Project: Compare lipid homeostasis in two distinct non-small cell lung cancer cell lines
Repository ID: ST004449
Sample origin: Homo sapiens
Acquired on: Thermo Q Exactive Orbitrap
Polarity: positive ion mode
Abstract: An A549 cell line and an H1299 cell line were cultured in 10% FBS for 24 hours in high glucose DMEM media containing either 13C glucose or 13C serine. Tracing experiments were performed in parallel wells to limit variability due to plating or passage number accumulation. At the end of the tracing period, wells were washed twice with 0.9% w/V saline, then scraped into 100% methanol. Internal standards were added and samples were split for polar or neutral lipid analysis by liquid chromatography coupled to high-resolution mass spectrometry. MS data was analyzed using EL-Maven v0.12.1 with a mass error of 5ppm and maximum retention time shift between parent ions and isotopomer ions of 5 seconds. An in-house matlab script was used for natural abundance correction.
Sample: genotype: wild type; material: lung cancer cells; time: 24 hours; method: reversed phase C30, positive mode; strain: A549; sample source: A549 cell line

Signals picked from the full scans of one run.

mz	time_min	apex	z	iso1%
1014.9163	26.57	4.1e5	-	-
801.7264	26.57	2.8e5	-	-
791.7351	26.57	2.4e5	-	-
537.5062	26.57	2.2e5	-	-
539.3119	26.57	2.2e5	-	-
812.7066	26.57	2.1e5	-	-
551.2399	26.58	3.2e5	-	-
609.5929	26.58	2.6e5	-	-
847.6558	26.58	2.5e5	-	-
679.5754	26.58	2.4e5	-	-
466.3798	26.58	2.3e5	-	-
697.5881	26.58	2.1e5	-	-
1246.1633	26.58	2.1e5	-	-
1016.9249	26.58	2.0e5	-	-
815.7357	26.60	3.1e5	-	-
606.4685	26.60	2.5e5	-	-
757.6972	26.60	2.2e5	-	-
312.2530	26.60	2.2e5	-	-
565.0833	26.61	8.1e5	-	-
797.7224	26.61	3.4e5	-	-
390.0680	26.61	2.1e5	-	-
517.2559	26.63	4.0e5	-	-
660.6031	26.64	5.1e5	-	-
490.3842	26.64	2.3e5	-	-
479.3922	26.64	2.1e5	-	-
452.2432	26.64	2.1e5	-	-
770.7160	26.64	2.0e5	-	-
789.6124	26.67	3.3e5	-	-
724.7298	26.68	2.4e5	-	-
743.7210	26.68	2.3e5	-	-
817.7217	26.68	2.2e5	-	-
786.7447	26.70	2.3e5	-	-
1065.9544	26.74	3.0e5	1	107
1069.9685	26.74	2.8e5	-	-
463.3894	26.75	5.2e5	-	-
646.6317	26.75	4.8e5	-	-
1071.9752	26.75	3.1e5	-	-
1068.9649	26.75	2.5e5	-	-
922.8805	26.75	2.2e5	-	-
1009.9662	26.77	2.2e5	-	-
